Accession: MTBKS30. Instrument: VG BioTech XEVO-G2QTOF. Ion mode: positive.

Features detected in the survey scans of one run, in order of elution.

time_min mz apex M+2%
9.11 381.079 1.2e2 -
9.11 139.983 2.3e2 -
9.12 281.247 2.6e2 -
9.12 251.134 2.3e2 -
9.12 251.138 2.9e2 -
9.12 639.246 2.2e2 -
9.12 522.352 1.5e2 -
9.13 163.039 2.4e2 -
9.13 186.981 2.6e2 -
9.15 112.521 1.5e2 -
9.18 200.202 3.3e2 -
9.18 141.982 1.9e2 -
9.18 297.241 1.2e2 -
9.19 90.506 5.1e2 -
9.19 553.283 5.0e2 -
9.19 335.254 2.9e2 -
9.20 224.159 3.4e2 -
9.20 91.502 2.3e2 -
9.20 112.517 1.9e2 -
9.20 130.051 1.3e2 -
9.20 520.346 4.3e2 -
9.20 532.348 3.3e2 -
9.20 497.309 2.8e2 -
9.20 186.984 2.6e2 -
9.20 128.107 1.2e2 -
9.21 354.274 4.8e2 -
9.21 286.124 2.4e2 -
9.21 449.111 1.4e2 -
9.21 243.218 1.3e2 -
9.21 286.122 1.9e2 -
9.22 279.232 3.5e2 -
9.22 140.989 1.3e2 -
9.22 261.217 2.5e2 -
9.23 153.126 2.1e2 -
9.23 130.007 1.4e2 -
9.23 554.284 1.6e2 -
9.23 158.001 2.3e2 -
9.24 186.981 3.3e2 -
9.24 143.960 1.2e2 -
9.24 195.994 1.4e2 -
9.25 182.961 1.9e2 -
9.25 142.121 3.6e2 -
9.25 121.065 1.9e2 -
9.25 163.038 2.7e2 -
9.25 255.235 1.3e2 -
9.25 113.021 1.2e2 -
9.26 156.992 1.8e2 -
9.26 335.261 1.5e2 -
9.26 158.986 1.2e2 -
9.26 115.963 1.2e2 -
9.27 148.058 1.6e2 -
9.27 297.246 1.3e2 -
9.27 251.140 3.2e2 -
9.27 281.244 1.9e2 -
9.28 142.123 4.3e2 -
9.28 160.097 2.1e2 -
9.28 648.208 1.2e2 -
9.28 478.292 2.7e2 -
9.28 112.517 2.5e2 -
9.28 223.985 1.9e2 -
9.28 176.090 1.2e2 -
9.29 94.044 1.4e2 -
9.29 171.146 1.3e2 -
9.29 102.032 1.3e2 -
9.29 153.123 1.2e2 -
9.30 121.063 1.2e2 -
9.30 335.198 1.2e2 -
9.30 110.020 2.1e2 -
9.30 176.087 1.8e2 -
9.31 112.521 2.3e2 -
9.31 147.931 1.7e2 -
9.31 520.344 4.4e2 -
9.31 156.992 1.6e2 -
9.32 90.508 2.8e2 -
9.32 311.260 1.6e2 -
9.32 176.093 1.5e2 -
9.33 130.049 2.0e2 -
9.35 520.336 3.4e2 -
9.35 140.994 2.7e2 -
9.35 251.136 1.8e2 -
9.36 158.004 1.7e2 -
9.36 165.984 1.4e2 -
9.36 156.987 1.4e2 -
9.36 158.962 1.8e2 -
9.36 186.979 1.7e2 -
9.36 113.016 3.4e2 -
9.36 326.382 3.2e2 -
9.36 188.955 3.0e2 -
9.36 149.930 1.9e2 -
9.37 130.008 2.2e2 -
9.37 182.960 1.2e2 -
9.37 112.521 2.3e2 -
9.37 140.998 1.5e2 -
9.38 176.092 1.7e2 -
9.38 101.071 1.4e2 -
9.38 121.063 1.2e2 -
9.38 311.258 2.3e2 -
9.38 520.354 2.1e2 -
9.38 213.187 1.3e2 -
9.38 140.992 2.1e2 -
9.39 251.137 2.4e2 -
9.39 143.958 1.4e2 -
9.39 624.256 2.4e2 -
9.39 130.049 1.9e2 -
9.39 326.376 1.7e2 -
9.39 142.120 2.3e2 -
9.39 158.118 1.3e2 -
9.39 648.202 1.3e2 -
9.40 163.036 2.4e2 -
9.40 279.229 2.1e2 -
9.40 141.984 1.8e2 -
9.40 284.907 1.8e2 -
9.40 255.231 1.4e2 -
9.40 163.041 2.9e2 -
9.41 623.247 4.5e2 -
9.41 353.264 3.1e2 -
9.41 91.504 2.3e2 -
9.41 106.085 1.3e2 -
9.41 195.993 1.3e2 -
9.41 140.995 2.3e2 -
9.42 284.914 1.3e2 -
9.42 160.097 1.6e2 -
9.43 163.035 2.0e2 -
9.43 250.136 1.7e2 -
9.43 241.216 1.2e2 -
9.44 139.990 4.3e2 -
9.44 141.983 1.9e2 -
9.44 195.989 1.5e2 -
9.45 188.956 2.2e2 -
9.45 128.107 1.4e2 -
9.45 281.246 2.3e2 -
9.45 130.050 1.8e2 -
9.45 284.911 1.7e2 -
9.45 121.062 1.4e2 -
9.46 110.019 1.7e2 -
9.46 297.243 1.5e2 -
9.46 156.992 1.2e2 -
9.46 356.164 1.2e2 -
9.46 188.961 1.4e2 -
9.47 141.986 1.9e2 -
9.47 149.932 1.3e2 -
9.47 147.930 3.1e2 -
9.47 142.992 1.6e2 -
9.47 279.236 3.5e2 -
9.47 311.256 2.0e2 -
9.47 255.227 1.8e2 -
9.48 112.519 3.0e2 -
9.48 91.503 2.8e2 -
9.48 176.090 1.3e2 -
9.49 182.960 1.2e2 -
9.49 225.171 1.3e2 -
9.49 140.990 1.7e2 -
9.50 143.958 1.4e2 -
9.52 140.996 2.0e2 -
9.52 141.982 1.9e2 -
9.52 188.956 1.7e2 -
9.52 183.172 1.3e2 -
9.53 186.981 3.8e2 -
9.53 255.229 2.6e2 -
9.53 188.961 1.4e2 -
9.54 280.235 1.4e2 -
9.54 281.241 1.3e2 -
9.54 158.954 1.2e2 -
9.54 132.530 1.2e2 -
9.54 355.106 1.3e2 -
9.54 158.002 1.7e2 -
9.54 195.992 1.6e2 -
9.55 251.139 3.0e2 -
9.55 113.016 3.0e2 -
9.55 284.915 1.2e2 -
9.56 94.043 1.2e2 -
9.56 148.059 2.2e2 -
9.56 106.086 1.6e2 -
9.56 648.212 2.6e2 -
9.56 165.983 1.3e2 -
9.56 101.069 1.3e2 -
9.57 279.232 4.3e2 -
9.58 121.063 1.6e2 -
9.58 140.992 1.7e2 -
9.58 171.152 1.2e2 -
9.58 131.531 2.5e2 -
9.58 110.019 2.3e2 -
9.58 281.244 2.2e2 -
9.59 163.040 2.6e2 -
9.59 251.133 2.0e2 -
9.59 153.131 1.2e2 -
9.59 149.928 2.0e2 -
9.59 281.249 1.8e2 -
9.59 188.958 1.7e2 -
9.59 158.963 1.5e2 -
9.59 355.098 1.2e2 -
9.59 163.037 2.8e2 -
9.59 284.907 1.6e2 -
9.59 142.989 1.4e2 -
9.60 139.986 3.8e2 -
9.60 311.258 1.5e2 -
9.60 355.412 3.6e2 -
9.60 94.047 1.3e2 -
9.61 99.511 1.3e2 -
9.61 147.933 2.0e2 -
9.61 163.040 2.0e2 -
9.61 91.505 1.6e2 -
9.61 130.006 1.4e2 -
9.61 142.121 4.2e2 -
9.61 113.018 2.4e2 -
9.61 188.953 1.7e2 -
9.61 140.995 1.5e2 -
9.61 151.037 1.3e2 -
9.62 176.093 2.7e2 -
9.63 114.014 1.2e2 -
9.63 226.180 1.2e2 -
9.63 110.021 1.8e2 -
9.63 160.980 1.3e2 -
9.64 284.914 1.9e2 -
9.64 648.203 1.2e2 -
9.64 160.097 1.3e2 -
9.65 112.518 2.6e2 -
9.65 281.246 2.1e2 -
9.65 251.145 2.0e2 -
9.65 141.982 1.9e2 -
9.65 188.958 1.4e2 -
9.65 130.049 1.9e2 -
9.65 251.138 3.0e2 -
9.66 281.251 1.9e2 -
9.67 255.236 2.8e2 -
9.67 110.018 1.3e2 -
9.67 127.039 1.4e2 -
9.67 148.061 1.5e2 -
9.70 279.226 1.8e2 -
9.70 182.962 1.5e2 -
9.70 131.537 1.2e2 -
9.71 255.230 2.2e2 -
9.71 130.052 1.3e2 -
9.71 163.039 3.1e2 -
9.71 195.993 1.3e2 -
9.71 171.147 1.2e2 -
9.72 142.990 1.6e2 -
9.72 226.180 1.2e2 -
9.72 112.519 2.4e2 -
9.72 224.160 4.8e2 -
9.72 354.401 3.9e2 -
9.72 112.516 1.7e2 -
9.73 188.954 1.9e2 -
9.73 648.207 1.6e2 -
9.73 335.199 1.3e2 -
9.73 147.930 2.4e2 -
9.73 140.995 2.1e2 -
9.73 106.087 1.6e2 -
9.73 648.220 1.2e2 -
9.73 121.065 1.7e2 -
9.73 128.107 1.7e2 -
9.73 94.044 1.2e2 -
9.74 279.234 2.0e2 -
9.74 131.537 1.4e2 -
9.74 188.979 1.2e2 -
9.74 156.990 1.9e2 -
9.74 283.268 1.8e2 -
9.75 110.021 1.6e2 -
9.75 185.989 1.3e2 -
9.75 223.986 2.3e2 -
9.75 141.985 1.7e2 -
9.75 255.232 3.3e2 -
9.75 186.983 2.8e2 -
9.75 213.187 1.3e2 -
9.75 297.246 1.2e2 -
9.76 131.532 2.3e2 -
9.76 111.521 4.2e2 -
9.76 158.959 1.5e2 -
9.77 110.019 1.7e2 -
9.77 149.931 1.6e2 -
9.78 101.070 1.7e2 -
9.78 227.201 1.3e2 -
9.78 178.992 1.2e2 -
9.78 251.141 2.4e2 -
9.78 454.291 1.2e2 -
9.78 297.241 1.2e2 -
9.79 156.991 2.3e2 -
9.79 190.953 1.5e2 -
9.80 91.505 2.5e2 -
9.80 101.070 1.6e2 -
9.80 121.065 1.6e2 -
9.80 295.226 1.5e2 -
9.80 130.049 1.9e2 -
9.80 648.221 1.8e2 -
9.80 399.251 1.3e2 -
9.81 186.980 3.9e2 -
9.81 148.059 1.8e2 -
9.81 277.179 1.6e2 -
9.81 188.955 1.2e2 -
9.81 113.018 2.4e2 -
9.81 281.251 2.1e2 -
9.81 188.962 1.2e2 -
9.81 251.135 2.5e2 -
9.81 141.983 2.2e2 -
9.81 142.087 1.2e2 -
9.81 188.979 1.2e2 -
9.81 153.128 1.2e2 -
9.82 131.534 2.5e2 -
9.82 251.146 1.8e2 -
9.82 449.116 1.2e2 -
9.83 284.914 2.0e2 -
9.83 225.197 1.4e2 -
9.83 355.103 1.4e2 -
9.83 255.233 4.4e2 -
9.83 527.194 1.3e2 -
9.84 94.047 1.6e2 -
9.85 496.340 3.4e2 -
9.87 186.978 3.2e2 -
9.87 163.038 2.9e2 -
9.87 148.063 2.4e2 -
9.87 381.081 1.7e2 -
9.87 188.958 1.6e2 -
9.87 132.531 1.3e2 -
9.87 256.915 1.3e2 -
9.87 649.217 1.2e2 -
9.88 147.931 2.8e2 -
9.88 496.355 1.4e2 -
9.88 190.963 1.3e2 -
9.88 113.016 3.1e2 -
9.89 251.140 3.2e2 -
9.89 156.989 2.2e2 -
9.89 151.035 1.7e2 -
9.89 142.987 1.4e2 -
9.89 121.060 1.2e2 -
9.90 186.981 3.8e2 -
9.90 279.226 2.0e2 -
9.90 277.217 1.7e2 -
9.90 354.407 1.5e2 -
9.90 110.020 1.5e2 -
9.90 131.534 1.5e2 -
9.91 648.211 1.5e2 -
9.91 281.250 2.0e2 -
9.91 295.225 1.7e2 -
9.91 283.265 1.6e2 -
9.91 182.960 1.3e2 -
9.91 225.199 1.3e2 -
9.92 188.960 1.7e2 -
9.92 284.911 1.7e2 -
9.92 355.102 1.5e2 -
9.92 335.199 1.9e2 -
9.93 130.048 1.6e2 -
9.93 185.988 1.2e2 -
9.94 91.504 2.7e2 -
9.94 176.092 2.1e2 -
9.94 158.963 1.9e2 -
9.94 182.959 2.0e2 -
9.95 188.957 1.8e2 -
9.95 171.149 1.6e2 -
9.95 279.233 3.0e2 -
9.95 131.532 2.7e2 -
9.95 295.232 2.0e2 -
9.95 156.993 1.4e2 -
9.95 113.017 3.9e2 -
9.95 142.127 1.8e2 -
9.96 121.064 2.1e2 -
9.96 223.987 3.0e2 -
9.96 186.985 2.1e2 -
9.96 297.242 1.3e2 -
9.97 160.980 1.8e2 -
9.97 106.083 1.2e2 -
9.97 281.243 1.6e2 -
9.97 158.959 1.4e2 -
9.98 186.980 3.7e2 -
9.98 283.255 1.6e2 -
9.98 251.136 2.9e2 -
9.99 255.233 3.2e2 -
9.99 142.120 3.6e2 -
9.99 101.070 1.8e2 -
9.99 335.197 1.2e2 -
9.99 110.019 1.4e2 -
10.00 160.096 2.1e2 -
10.00 142.990 1.5e2 -
10.01 284.911 1.7e2 -
10.01 255.228 1.7e2 -
10.01 648.209 1.6e2 -
10.01 130.048 2.0e2 -
10.01 195.993 1.9e2 -
10.01 153.124 1.4e2 -
10.01 147.929 2.6e2 -
10.02 91.505 2.3e2 -
10.02 281.241 1.7e2 -
10.05 190.956 1.6e2 -
10.05 171.148 1.6e2 -
10.05 158.118 2.7e2 -
10.05 188.956 2.3e2 -
10.06 85.075 1.4e2 -
10.06 114.016 1.2e2 -
10.06 156.989 2.5e2 -
10.06 128.107 1.7e2 -
10.06 182.960 1.7e2 -
10.06 147.933 1.3e2 -
10.06 142.123 3.8e2 -
10.07 158.963 1.2e2 -
10.07 163.041 2.5e2 -
10.07 225.166 2.1e2 -
10.07 281.246 1.3e2 -
10.08 355.099 1.3e2 -
10.08 132.528 1.2e2 -
10.08 317.116 1.2e2 -
10.08 121.061 1.8e2 -
